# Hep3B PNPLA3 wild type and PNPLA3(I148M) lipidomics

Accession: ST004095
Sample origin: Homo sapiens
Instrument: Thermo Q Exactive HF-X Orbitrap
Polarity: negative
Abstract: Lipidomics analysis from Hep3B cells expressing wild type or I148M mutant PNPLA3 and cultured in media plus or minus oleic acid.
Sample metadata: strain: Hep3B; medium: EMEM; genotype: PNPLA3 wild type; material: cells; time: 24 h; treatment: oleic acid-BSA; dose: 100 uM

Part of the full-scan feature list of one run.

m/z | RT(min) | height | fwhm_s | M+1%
753.5419 | 10.44 | 1.1e6 | 7 | 38
909.5509 | 10.46 | 1.1e6 | 6 | 55
838.5619 | 10.46 | 5.7e5 | 15 | 56
383.3531 | 10.47 | 4.8e5 | 7 | 31
813.5977 | 10.49 | 3.7e6 | 62 | 54
777.6340 | 10.49 | 2.6e6 | 14 | 49
788.5462 | 10.49 | 1.7e6 | 16 | 48
793.6292 | 10.49 | 1.3e6 | 48 | -
841.5215 | 10.49 | 7.9e5 | 10 | 55
773.5342 | 10.50 | 3.1e7 | 10 | 51
709.6468 | 10.50 | 2.5e6 | 14 | 43
784.5137 | 10.52 | 6.8e5 | 10 | 56
726.6433 | 10.52 | 6.2e5 | 20 | 29
871.5345 | 10.53 | 4.3e6 | 6 | 48
750.5072 | 10.53 | 1.1e6 | 9 | 46
1476.1002 | 10.53 | 4.1e5 | 5 | 111
897.5500 | 10.55 | 7.0e5 | 8 | 47
747.5664 | 10.58 | 1.1e8 | 9 | 46
687.5436 | 10.58 | 6.6e6 | 9 | 41
1450.1327 | 10.59 | 2.2e6 | 7 | 99
877.5246 | 10.59 | 5.0e5 | 9 | 44
740.5472 | 10.61 | 1.5e7 | 7 | 43
815.5540 | 10.61 | 2.9e6 | 12 | 48
747.6460 | 10.61 | 7.7e5 | 9 | 49
1443.1129 | 10.61 | 5.0e5 | 6 | 93
739.5413 | 10.62 | 1.0e6 | 6 | -
1518.1188 | 10.62 | 3.6e5 | 8 | 87
580.4946 | 10.64 | 2.5e6 | 8 | 34
648.4822 | 10.64 | 2.3e6 | 10 | 35
810.5294 | 10.64 | 7.4e5 | 9 | 50
777.6339 | 10.70 | 1.2e6 | 5 | 43
850.5607 | 10.71 | 1.5e7 | 12 | 51
918.5483 | 10.71 | 5.5e5 | 9 | 46
659.5136 | 10.73 | 2.3e6 | 4 | 39
709.6469 | 10.73 | 1.1e6 | 11 | -
248.9602 | 10.74 | 8.2e6 | 10 | 5
773.5342 | 10.74 | 6.7e6 | 6 | 47
729.6157 | 10.74 | 6.1e6 | 10 | 51
365.3424 | 10.74 | 3.8e5 | 5 | 23
311.1687 | 10.74 | 3.8e5 | 8 | -
745.6105 | 10.75 | 2.6e6 | 10 | 70
738.5085 | 10.75 | 1.0e6 | 7 | 41
806.5350 | 10.75 | 5.9e5 | 5 | 47
563.2278 | 10.75 | 5.5e5 | 6 | 32
505.3506 | 10.75 | 4.4e5 | 8 | 32
561.2275 | 10.75 | 4.0e5 | 6 | -
562.2291 | 10.75 | 3.7e5 | 6 | -
560.2281 | 10.75 | 3.7e5 | 6 | -
782.6382 | 10.77 | 5.1e6 | 12 | 45
799.5498 | 10.77 | 4.0e6 | 7 | 59
726.5090 | 10.77 | 4.1e5 | 5 | 41
732.4970 | 10.77 | 4.0e5 | 5 | -
744.5638 | 10.79 | 4.4e6 | 5 | 45
712.4928 | 10.79 | 8.7e5 | 6 | 50
759.5189 | 10.79 | 4.3e5 | 6 | 39
698.5577 | 10.80 | 5.2e5 | 5 | 45
819.5208 | 10.80 | 3.8e5 | 10 | -
762.5083 | 10.81 | 4.9e7 | 11 | 49
876.5763 | 10.81 | 1.2e7 | 11 | 59
812.5505 | 10.81 | 1.1e6 | 5 | 44
1468.0370 | 10.81 | 4.7e5 | 8 | 98
859.5344 | 10.83 | 7.2e5 | 8 | 41
818.5179 | 10.84 | 7.1e5 | 11 | -
830.4959 | 10.86 | 1.0e6 | 10 | 49
750.5296 | 10.87 | 2.4e7 | 13 | 45
1494.0513 | 10.89 | 6.8e5 | 10 | 110
1552.0375 | 10.89 | 5.7e5 | 6 | 97
773.5818 | 10.92 | 3.1e6 | 11 | 51
912.5675 | 10.92 | 7.2e5 | 9 | 32
725.6418 | 10.93 | 9.8e5 | 16 | -
662.4766 | 10.93 | 7.6e5 | 8 | 39
788.4381 | 10.95 | 8.3e5 | 8 | 53
788.4557 | 10.95 | 7.0e5 | 8 | 41
918.4817 | 10.95 | 4.2e5 | 10 | 41
885.5500 | 10.96 | 4.0e6 | 7 | 49
856.5112 | 10.96 | 2.3e6 | 9 | 45
782.1103 | 10.96 | 3.7e5 | 9 | -
795.0158 | 10.96 | 3.6e5 | 8 | -
788.5240 | 10.98 | 1.3e8 | 9 | 50
1520.0688 | 10.98 | 1.7e6 | 9 | 103
1578.0532 | 10.98 | 1.6e6 | 7 | 99
909.5498 | 10.99 | 7.5e6 | 6 | 55
788.1034 | 10.99 | 3.8e5 | 3 | -
1546.0825 | 11.00 | 3.9e5 | 6 | 103
776.5454 | 11.06 | 8.7e7 | 19 | 46
716.5221 | 11.06 | 2.2e6 | 25 | 45
844.5325 | 11.06 | 1.7e6 | 16 | 50
1508.0901 | 11.06 | 1.1e6 | 11 | 83
1534.1054 | 11.06 | 9.6e5 | 11 | -
826.5610 | 11.08 | 4.1e7 | 10 | 50
1558.1056 | 11.08 | 9.2e5 | 8 | 83
894.5478 | 11.08 | 7.9e5 | 9 | 57
776.6288 | 11.09 | 6.1e5 | 18 | -
776.4780 | 11.09 | 3.7e5 | 17 | -
688.4925 | 11.11 | 6.0e6 | 11 | 42
1535.1095 | 11.11 | 8.9e5 | 11 | 51
1584.1226 | 11.11 | 7.6e5 | 12 | 99
860.5456 | 11.15 | 1.2e6 | 9 | -
855.5854 | 11.17 | 1.1e6 | 12 | 19
734.4981 | 11.18 | 1.3e6 | 10 | 39
1593.0948 | 11.18 | 5.6e5 | 9 | 74
852.5765 | 11.20 | 3.3e7 | 12 | 52
1610.1351 | 11.20 | 4.4e5 | 12 | 96
214.4871 | 11.20 | 4.0e5 | 25 | -
861.5502 | 11.21 | 4.9e7 | 6 | 51
834.5297 | 11.21 | 2.5e7 | 8 | 51
870.5485 | 11.21 | 9.9e5 | 19 | 53
920.5648 | 11.21 | 6.6e5 | 11 | 56
929.5394 | 11.21 | 6.1e5 | 6 | 60
802.5610 | 11.22 | 5.8e7 | 26 | 47
840.5532 | 11.22 | 5.8e5 | 7 | 50
1619.1092 | 11.22 | 5.5e5 | 6 | 76
715.5119 | 11.24 | 5.7e6 | 9 | -
568.4945 | 11.24 | 1.2e6 | 7 | 39
806.4963 | 11.24 | 7.8e5 | 7 | 40
636.4827 | 11.24 | 5.2e5 | 8 | -
1546.0849 | 11.24 | 4.0e5 | 9 | 107
738.5088 | 11.25 | 5.6e7 | 7 | 47
1496.0697 | 11.25 | 9.9e5 | 7 | 90
1470.0531 | 11.25 | 3.6e5 | 8 | 98
749.5817 | 11.27 | 1.9e6 | 10 | 45
793.5593 | 11.27 | 3.6e5 | 4 | -
1504.0379 | 11.28 | 7.2e5 | 5 | 80
760.5141 | 11.30 | 1.2e7 | 12 | 50
878.5922 | 11.30 | 1.8e6 | 16 | 51
899.5665 | 11.30 | 4.7e5 | 6 | 53
911.5661 | 11.31 | 5.3e6 | 11 | 59
721.5035 | 11.31 | 9.7e5 | 6 | 50
231.9313 | 11.33 | 2.7e6 | 9 | -
1643.1121 | 11.33 | 1.1e6 | 8 | 88
885.5505 | 11.34 | 2.2e8 | 6 | 52
1772.1068 | 11.34 | 1.8e6 | 4 | 103
953.5375 | 11.34 | 1.7e6 | 9 | 55
1522.0845 | 11.34 | 9.8e5 | 12 | 102
221.3872 | 11.34 | 4.5e5 | 6 | -
1533.0629 | 11.34 | 3.6e5 | 7 | -
1651.0810 | 11.35 | 3.2e6 | 6 | 97
886.0280 | 11.35 | 6.7e5 | 6 | -
885.0506 | 11.35 | 6.2e5 | 6 | -
764.1239 | 11.35 | 4.8e5 | 10 | 168
764.9053 | 11.35 | 4.4e5 | 10 | 56
1015.5074 | 11.35 | 4.2e5 | 8 | -
1635.0782 | 11.35 | 3.8e5 | 3 | -
764.5242 | 11.37 | 1.4e8 | 10 | 48
1530.0537 | 11.37 | 1.7e6 | 8 | 108
893.2807 | 11.37 | 5.9e5 | 7 | -
877.9206 | 11.37 | 5.7e5 | 6 | -
758.4001 | 11.37 | 4.0e5 | 9 | -
770.7222 | 11.37 | 3.8e5 | 9 | -
214.4865 | 11.38 | 6.2e5 | 10 | -
311.1687 | 11.38 | 3.8e5 | 26 | -
832.5113 | 11.40 | 1.9e6 | 11 | 55
1524.0903 | 11.40 | 4.9e5 | 12 | -
747.5191 | 11.41 | 1.5e7 | 9 | 47
848.5451 | 11.41 | 1.1e6 | 12 | 61
786.5297 | 11.43 | 1.6e7 | 11 | 48
1548.1033 | 11.43 | 4.1e5 | 9 | 81
790.5394 | 11.47 | 1.7e7 | 8 | 51
858.5265 | 11.49 | 4.4e5 | 6 | 54
828.5767 | 11.50 | 2.6e7 | 14 | 49
714.5086 | 11.50 | 1.3e7 | 11 | -
896.5641 | 11.50 | 8.0e5 | 14 | 48
768.5560 | 11.51 | 4.9e5 | 12 | 51
861.5500 | 11.53 | 2.1e6 | 7 | 54
761.5805 | 11.53 | 1.4e6 | 14 | 42
810.5298 | 11.57 | 2.1e7 | 10 | 50
773.5345 | 11.57 | 7.7e6 | 9 | 51
740.5245 | 11.60 | 3.4e7 | 8 | 46
808.5116 | 11.60 | 1.0e6 | 12 | 52
746.5139 | 11.63 | 3.5e6 | 8 | -
864.5771 | 11.65 | 4.6e5 | 12 | -
836.5449 | 11.66 | 6.5e6 | 10 | 51
772.5295 | 11.69 | 1.9e6 | 10 | -
797.5358 | 11.69 | 5.5e5 | 9 | 56
840.5779 | 11.69 | 4.9e5 | 14 | 46
873.5504 | 11.72 | 8.9e5 | 7 | 54
777.5260 | 11.72 | 8.4e5 | 4 | -
764.5469 | 11.74 | 4.4e6 | 10 | 46
752.5243 | 11.74 | 1.4e6 | 10 | 55
737.5839 | 11.75 | 8.3e5 | 12 | 43
797.6051 | 11.77 | 3.8e7 | 13 | 47
796.5989 | 11.77 | 2.4e6 | 14 | -
824.5455 | 11.77 | 1.2e6 | 13 | 49
865.5920 | 11.77 | 1.2e6 | 15 | 57
790.5621 | 11.82 | 1.3e7 | 15 | 46
1096.7005 | 11.82 | 6.3e5 | 9 | 59
858.5495 | 11.84 | 4.0e5 | 16 | -
709.5525 | 11.87 | 3.4e6 | 8 | 45
775.5518 | 11.90 | 6.9e5 | 9 | -
801.5662 | 11.91 | 1.2e6 | 9 | -
849.5496 | 11.91 | 4.3e5 | 7 | -
854.5919 | 11.93 | 5.1e6 | 22 | 54
702.5086 | 11.94 | 2.3e6 | 11 | 40
832.5107 | 11.94 | 5.1e5 | 9 | 35
764.5230 | 11.96 | 1.1e7 | 9 | 49
887.5662 | 11.96 | 1.1e7 | 6 | 55
955.5534 | 11.96 | 3.5e5 | 7 | 52
911.5661 | 11.97 | 1.4e6 | 6 | 52
790.5415 | 12.00 | 4.0e6 | 3 | 53
766.5396 | 12.03 | 1.7e7 | 9 | 47
816.5774 | 12.03 | 7.3e6 | 21 | 51
728.5244 | 12.04 | 5.8e6 | 10 | 45
722.5138 | 12.06 | 1.5e6 | 7 | 50
840.5764 | 12.06 | 1.1e6 | 15 | 52
913.5800 | 12.09 | 4.5e5 | 16 | 55
582.5106 | 12.10 | 2.8e7 | 7 | 40
778.5389 | 12.10 | 2.7e6 | 10 | 44
536.5049 | 12.10 | 2.3e6 | 7 | 39
599.5007 | 12.10 | 1.2e6 | 9 | 38
650.4982 | 12.12 | 1.5e7 | 8 | 40
752.5243 | 12.12 | 1.1e7 | 7 | 47
572.4818 | 12.12 | 1.2e6 | 9 | 43
861.5504 | 12.12 | 3.8e5 | 7 | -
820.5119 | 12.13 | 4.2e5 | 8 | 62
748.5300 | 12.15 | 2.3e6 | 9 | 52
862.5584 | 12.15 | 4.8e5 | 10 | 46
899.5662 | 12.19 | 1.9e6 | 6 | 53
774.5294 | 12.19 | 1.7e6 | 13 | 49
813.5977 | 12.19 | 1.6e6 | 37 | 56
812.5456 | 12.20 | 7.1e6 | 11 | 49
836.5447 | 12.20 | 1.9e6 | 11 | 50
793.6294 | 12.22 | 7.2e5 | 60 | 48
248.9603 | 12.28 | 3.5e6 | 17 | 6
687.4974 | 12.32 | 9.0e5 | 12 | -
754.5400 | 12.34 | 7.2e5 | 10 | 44
688.5007 | 12.37 | 3.6e5 | 11 | 32
713.5132 | 12.38 | 8.3e5 | 12 | 52
904.6077 | 12.39 | 2.2e6 | 6 | 56
676.5138 | 12.39 | 8.2e5 | 10 | 44
842.5924 | 12.39 | 7.8e5 | 16 | -
843.5928 | 12.39 | 7.6e5 | 10 | 51
838.5975 | 12.39 | 4.4e5 | 11 | 59
775.5981 | 12.41 | 1.2e7 | 6 | 49
878.5922 | 12.41 | 7.7e6 | 6 | 57
880.6061 | 12.41 | 4.3e6 | 7 | 49
608.5261 | 12.41 | 1.2e6 | 7 | 43
740.5243 | 12.42 | 2.6e6 | 8 | 49
913.5815 | 12.42 | 2.4e6 | 5 | 54
715.5753 | 12.42 | 6.0e5 | 7 | 61
801.6143 | 12.42 | 3.6e5 | 8 | -
718.5401 | 12.44 | 2.5e6 | 8 | 41
846.5491 | 12.44 | 1.9e6 | 7 | 50
1512.1208 | 12.44 | 9.9e5 | 4 | 94
778.5611 | 12.45 | 9.5e7 | 7 | 47
1538.1370 | 12.48 | 4.7e6 | 7 | 94
1647.1404 | 12.48 | 4.0e5 | 8 | 89
887.5657 | 12.50 | 6.9e6 | 6 | 60
793.5569 | 12.50 | 2.1e6 | 14 | 41
906.6226 | 12.50 | 1.2e6 | 10 | 54
1632.1390 | 12.50 | 4.5e5 | 10 | 141
804.5767 | 12.51 | 3.7e8 | 12 | 49
816.5543 | 12.51 | 9.9e6 | 7 | 51
872.5635 | 12.51 | 5.5e6 | 12 | 52
201.1435 | 12.51 | 7.4e5 | 10 | -
934.5354 | 12.51 | 6.4e5 | 16 | 63
201.3946 | 12.51 | 3.9e5 | 13 | -
1564.1524 | 12.52 | 1.3e7 | 9 | 97
744.5552 | 12.52 | 8.2e6 | 11 | 44
766.5401 | 12.52 | 5.5e6 | 14 | 48
804.9948 | 12.52 | 1.2e6 | 9 | 94
811.2678 | 12.52 | 1.2e6 | 9 | -
797.9685 | 12.52 | 1.2e6 | 9 | -
201.1495 | 12.52 | 6.4e5 | 11 | -
821.5676 | 12.52 | 5.9e5 | 16 | 47
798.9591 | 12.52 | 5.7e5 | 12 | -
804.1430 | 12.54 | 9.1e5 | 12 | 51
214.4856 | 12.54 | 5.9e5 | 20 | -
875.5708 | 12.54 | 4.1e5 | 9 | -
804.1642 | 12.55 | 1.1e6 | 11 | 41
806.0153 | 12.55 | 5.2e5 | 9 | -
796.5479 | 12.55 | 3.6e5 | 12 | -
790.5400 | 12.57 | 4.7e7 | 8 | 49
1550.1169 | 12.57 | 1.6e6 | 8 | 105
1576.1325 | 12.57 | 8.9e5 | 9 | 94
812.2842 | 12.57 | 5.8e5 | 11 | -
858.5272 | 12.57 | 4.9e5 | 6 | -
1578.1406 | 12.61 | 4.2e5 | 11 | -
1590.1681 | 12.63 | 7.8e6 | 10 | 101
690.5084 | 12.63 | 2.1e6 | 8 | 43
214.4812 | 12.63 | 5.7e5 | 26 | -
830.5183 | 12.64 | 1.5e6 | 16 | 49
830.4725 | 12.64 | 6.0e5 | 12 | -
1616.1833 | 12.65 | 6.3e6 | 10 | 100
831.0544 | 12.65 | 4.9e5 | 13 | 71
824.6507 | 12.65 | 4.6e5 | 7 | -
830.5924 | 12.67 | 2.8e8 | 13 | 49
770.5707 | 12.67 | 4.6e6 | 15 | 55
899.5834 | 12.67 | 2.2e6 | 14 | -
831.0311 | 12.67 | 1.0e6 | 9 | -
823.6628 | 12.67 | 9.8e5 | 9 | -
837.6104 | 12.67 | 9.6e5 | 16 | -
207.6475 | 12.67 | 5.0e5 | 16 | -
820.5652 | 12.67 | 4.8e5 | 16 | -
838.6283 | 12.67 | 4.7e5 | 16 | -
847.5833 | 12.67 | 4.4e5 | 16 | -
1684.1728 | 12.67 | 3.7e5 | 11 | 133
889.5820 | 12.68 | 2.2e6 | 7 | 49
838.5609 | 12.68 | 1.2e6 | 11 | 52
1477.1062 | 12.68 | 8.2e5 | 11 | 58
207.6536 | 12.68 | 4.8e5 | 13 | -
830.1555 | 12.70 | 8.2e5 | 10 | 223
831.1597 | 12.70 | 4.3e5 | 15 | 203
898.5796 | 12.71 | 4.4e6 | 15 | -
818.5708 | 12.71 | 1.8e6 | 10 | 47
900.5845 | 12.71 | 7.8e5 | 14 | -
960.5511 | 12.71 | 5.4e5 | 13 | 62
802.6161 | 12.71 | 3.7e5 | 10 | -
716.5242 | 12.73 | 6.3e7 | 10 | 44
1502.1165 | 12.73 | 2.8e6 | 14 | 107
1476.0993 | 12.73 | 8.8e5 | 10 | -
584.5259 | 12.73 | 4.7e5 | 6 | 46
888.5761 | 12.73 | 4.4e5 | 10 | -
863.5659 | 12.74 | 7.1e6 | 7 | 51
784.5124 | 12.76 | 1.1e6 | 9 | 46
801.6134 | 12.76 | 6.6e5 | 13 | -
754.5400 | 12.76 | 4.7e5 | 17 | -
1460.0717 | 12.78 | 8.3e5 | 8 | 86
880.6074 | 12.80 | 2.2e6 | 20 | 58
1528.1319 | 12.81 | 4.1e6 | 10 | 93
872.4982 | 12.83 | 7.6e5 | 10 | 60
901.5818 | 12.83 | 6.7e5 | 6 | 51
762.5297 | 12.84 | 2.0e6 | 11 | 44
743.9255 | 12.84 | 3.9e5 | 9 | -
742.5401 | 12.86 | 2.6e8 | 9 | 47
854.5921 | 12.86 | 1.0e7 | 17 | 54
1486.0851 | 12.86 | 5.2e6 | 7 | 95
810.5276 | 12.86 | 4.6e6 | 9 | 47
748.4704 | 12.87 | 7.5e5 | 8 | -
736.6801 | 12.87 | 6.9e5 | 9 | -
792.5547 | 12.91 | 1.7e7 | 16 | 52
1578.1439 | 12.91 | 4.2e5 | 13 | 69
1027.8662 | 12.93 | 4.1e6 | 9 | 71
1095.8528 | 12.93 | 7.2e5 | 9 | 72
1560.1007 | 12.93 | 4.6e5 | 10 | -
814.5611 | 12.94 | 2.6e6 | 19 | 45
1510.0848 | 12.94 | 2.1e6 | 8 | 86
725.6424 | 12.94 | 8.0e5 | 36 | -
581.5266 | 12.94 | 5.9e5 | 19 | 43
1526.1163 | 12.96 | 9.2e5 | 9 | -
766.9251 | 12.96 | 7.5e5 | 10 | 53
766.1337 | 12.96 | 6.2e5 | 8 | 161
890.5855 | 12.96 | 4.4e5 | 11 | -
880.5273 | 12.96 | 4.3e5 | 9 | 63
1576.1338 | 12.96 | 3.8e5 | 9 | 99
766.5400 | 12.97 | 2.4e8 | 8 | 49
1534.0850 | 12.97 | 5.1e6 | 6 | 98
1552.1325 | 12.97 | 1.8e6 | 10 | 113
1556.0816 | 12.97 | 1.2e6 | 7 | 80
772.7619 | 12.97 | 8.4e5 | 6 | -
760.3927 | 12.97 | 8.4e5 | 6 | -
896.4971 | 12.97 | 8.0e5 | 9 | 67
761.3815 | 12.97 | 4.3e5 | 6 | -
1561.1034 | 12.97 | 4.2e5 | 10 | -
749.5342 | 12.97 | 4.0e5 | 9 | 48
709.6471 | 12.97 | 3.6e5 | 43 | -
834.5275 | 12.99 | 4.6e6 | 9 | 54
766.1713 | 12.99 | 4.6e5 | 5 | -
788.5453 | 13.00 | 2.5e7 | 12 | 45
818.5689 | 13.00 | 1.7e6 | 7 | 39
1007.8983 | 13.00 | 1.1e6 | 7 | 73
1527.1202 | 13.00 | 8.5e5 | 8 | -
889.5828 | 13.00 | 7.7e5 | 10 | -
913.5813 | 13.00 | 6.7e5 | 5 | 46
596.5262 | 13.00 | 6.0e5 | 8 | 49
915.5963 | 13.03 | 9.0e5 | 6 | 45
726.6458 | 13.03 | 3.8e5 | 30 | -
584.5259 | 13.03 | 3.5e5 | 7 | 34
775.5507 | 13.09 | 1.6e6 | 11 | 62
860.5424 | 13.09 | 4.7e5 | 8 | 58
856.6064 | 13.10 | 3.2e6 | 63 | 53
743.5435 | 13.20 | 9.6e6 | 10 | -
802.5611 | 13.20 | 7.4e5 | 28 | 49
745.5517 | 13.20 | 4.9e5 | 10 | 19
1192.7567 | 13.25 | 3.7e5 | 7 | 90
793.6293 | 13.31 | 6.2e5 | 22 | 53
889.5818 | 13.32 | 6.7e6 | 7 | 53
797.6038 | 13.32 | 9.0e5 | 26 | -
813.5980 | 13.33 | 1.5e6 | 20 | -
1277.8097 | 13.33 | 5.6e5 | 6 | 70
774.5452 | 13.36 | 3.0e6 | 7 | 52
754.5396 | 13.36 | 1.2e6 | 9 | 45
1150.7474 | 13.39 | 5.6e5 | 8 | 65
780.5561 | 13.42 | 8.6e5 | 9 | 48
792.5784 | 13.50 | 1.7e6 | 8 | 46
1124.7313 | 13.50 | 4.7e5 | 7 | 74
1066.6725 | 13.53 | 3.6e5 | 8 | 56
915.5980 | 13.56 | 4.2e5 | 7 | 54
794.5703 | 13.57 | 2.1e6 | 13 | 46
568.5313 | 13.57 | 3.6e5 | 6 | 43
792.5571 | 13.59 | 3.8e6 | 7 | 51
756.5556 | 13.59 | 2.9e6 | 11 | 49
700.5292 | 13.59 | 9.3e5 | 9 | 41
730.5400 | 13.60 | 5.1e6 | 9 | 45
762.5664 | 13.60 | 3.8e5 | 21 | 47
836.5427 | 13.62 | 9.7e5 | 8 | 53
1176.7628 | 13.62 | 6.5e5 | 7 | 73
768.5557 | 13.63 | 1.8e7 | 8 | 48
818.5936 | 13.63 | 6.3e6 | 24 | 50
844.6080 | 13.63 | 2.3e6 | 20 | 54
883.6269 | 13.63 | 4.5e5 | 21 | 31
